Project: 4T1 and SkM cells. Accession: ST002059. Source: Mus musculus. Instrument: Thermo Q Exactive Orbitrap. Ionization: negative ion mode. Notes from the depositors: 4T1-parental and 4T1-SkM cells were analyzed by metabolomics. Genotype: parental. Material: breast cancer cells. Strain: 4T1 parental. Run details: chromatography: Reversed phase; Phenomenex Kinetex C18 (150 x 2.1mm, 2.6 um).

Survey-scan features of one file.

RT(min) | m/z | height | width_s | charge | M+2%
0.65 | 399.727 | 1.9e5 | 2 | - | -
0.65 | 576.566 | 1.9e5 | 1 | - | -
0.65 | 506.674 | 1.9e5 | 2 | - | -
0.65 | 556.596 | 1.9e5 | 1 | - | -
0.65 | 390.710 | 1.9e5 | 2 | - | -
0.65 | 622.544 | 1.9e5 | 1 | - | -
0.65 | 402.689 | 1.8e5 | 2 | - | -
0.65 | 414.735 | 1.8e5 | 2 | - | -
0.65 | 518.607 | 1.8e5 | 1 | - | -
0.65 | 566.626 | 1.8e5 | 2 | - | -
0.65 | 282.872 | 1.8e5 | 2 | - | -
0.65 | 460.648 | 1.8e5 | 2 | - | -
0.65 | 602.585 | 1.8e5 | 2 | - | -
0.65 | 428.706 | 1.7e5 | 2 | - | -
0.65 | 616.553 | 1.7e5 | 1 | - | -
0.65 | 458.651 | 1.7e5 | 1 | - | -
0.65 | 350.764 | 1.7e5 | 1 | - | -
0.65 | 508.624 | 1.7e5 | 1 | - | -
0.65 | 381.739 | 1.7e5 | 2 | - | -
0.65 | 542.627 | 1.7e5 | 1 | - | -
0.65 | 603.582 | 1.7e5 | 1 | - | -
0.65 | 226.816 | 1.6e5 | 1 | - | -
0.65 | 704.530 | 1.6e5 | 1 | - | -
0.65 | 578.563 | 1.6e5 | 1 | - | -
0.65 | 804.452 | 1.6e5 | 1 | - | -
0.65 | 408.723 | 1.5e5 | 1 | - | -
0.65 | 441.718 | 1.5e5 | 2 | - | -
0.65 | 702.533 | 1.5e5 | 2 | - | -
0.65 | 516.611 | 1.4e5 | 1 | - | -
0.65 | 555.638 | 1.4e5 | 1 | - | -
0.65 | 462.645 | 1.4e5 | 1 | - | -
0.65 | 398.789 | 1.4e5 | 2 | - | -
0.65 | 566.583 | 1.4e5 | 2 | - | -
0.65 | 396.731 | 1.4e5 | 2 | - | -
0.65 | 676.509 | 1.4e5 | 1 | - | -
0.65 | 591.568 | 1.4e5 | 1 | - | -
0.65 | 614.595 | 1.4e5 | 1 | - | -
0.65 | 601.584 | 1.4e5 | 1 | - | -
0.65 | 559.632 | 1.3e5 | 2 | - | -
0.65 | 378.744 | 1.3e5 | 2 | - | -
0.65 | 615.594 | 1.3e5 | 2 | - | -
0.65 | 524.663 | 1.3e5 | 2 | - | -
0.65 | 467.678 | 1.3e5 | 1 | - | -
0.65 | 574.569 | 1.3e5 | 1 | - | -
0.65 | 130.956 | 1.2e5 | 3 | - | -
0.65 | 473.653 | 1.2e5 | 1 | - | -
0.65 | 369.749 | 1.2e5 | 1 | - | -
0.65 | 718.502 | 1.2e5 | 1 | - | -
0.65 | 163.839 | 1.2e5 | 2 | - | -
0.65 | 412.719 | 1.2e5 | 1 | - | -
0.65 | 224.819 | 1.2e5 | 1 | - | -
0.65 | 594.667 | 1.1e5 | 1 | - | -
0.65 | 396.792 | 1.1e5 | 2 | - | -
0.66 | 278.830 | 4.6e6 | 2 | - | -
0.66 | 276.833 | 3.7e6 | 2 | - | -
0.66 | 280.827 | 2.2e6 | 2 | - | -
0.66 | 218.874 | 2.1e6 | 2 | - | -
0.66 | 220.871 | 1.9e6 | 2 | - | -
0.66 | 160.914 | 1.4e6 | 2 | - | -
0.66 | 234.869 | 1.4e6 | 2 | - | -
0.66 | 162.912 | 8.9e5 | 2 | - | -
0.66 | 292.828 | 7.0e5 | 2 | - | -
0.66 | 108.901 | 6.7e5 | 2 | - | -
0.66 | 292.846 | 6.5e5 | 2 | - | -
0.66 | 222.868 | 6.3e5 | 2 | - | -
0.66 | 462.735 | 5.7e5 | 2 | - | -
0.66 | 350.786 | 5.5e5 | 2 | - | -
0.66 | 404.776 | 5.5e5 | 2 | - | -
0.66 | 464.732 | 4.9e5 | 2 | - | -
0.66 | 570.621 | 4.8e5 | 2 | - | -
0.66 | 110.898 | 4.6e5 | 2 | - | -
0.66 | 290.848 | 4.5e5 | 2 | - | -
0.66 | 282.824 | 4.4e5 | 2 | - | -
0.66 | 360.833 | 4.1e5 | 2 | - | -
0.66 | 520.693 | 3.9e5 | 2 | - | -
0.66 | 578.652 | 3.4e5 | 2 | - | -
0.66 | 522.690 | 3.4e5 | 2 | - | -
0.66 | 402.779 | 3.4e5 | 2 | - | -
0.66 | 580.649 | 3.3e5 | 2 | - | -
0.66 | 350.803 | 3.2e5 | 2 | - | -
0.66 | 294.804 | 3.1e5 | 2 | - | -
0.66 | 340.783 | 3.0e5 | 2 | - | -
0.66 | 294.842 | 3.0e5 | 2 | - | -
0.66 | 360.815 | 3.0e5 | 2 | - | -
0.66 | 234.886 | 2.8e5 | 2 | - | -
0.66 | 232.890 | 2.8e5 | 2 | - | -
0.66 | 572.619 | 2.8e5 | 2 | - | -
0.66 | 358.835 | 2.7e5 | 2 | - | -
0.66 | 460.738 | 2.7e5 | 2 | - | -
0.66 | 420.771 | 2.5e5 | 2 | - | -
0.66 | 514.659 | 2.4e5 | 2 | - | -
0.66 | 418.774 | 2.2e5 | 2 | - | -
0.66 | 478.729 | 2.2e5 | 2 | - | -
0.66 | 292.807 | 2.2e5 | 2 | - | -
0.66 | 582.645 | 2.1e5 | 2 | - | -
0.66 | 524.686 | 2.1e5 | 2 | - | -
0.66 | 362.830 | 1.9e5 | 2 | - | -
0.66 | 410.721 | 1.9e5 | 2 | - | -
0.66 | 628.580 | 1.8e5 | 1 | - | -
0.66 | 352.763 | 1.8e5 | 2 | - | -
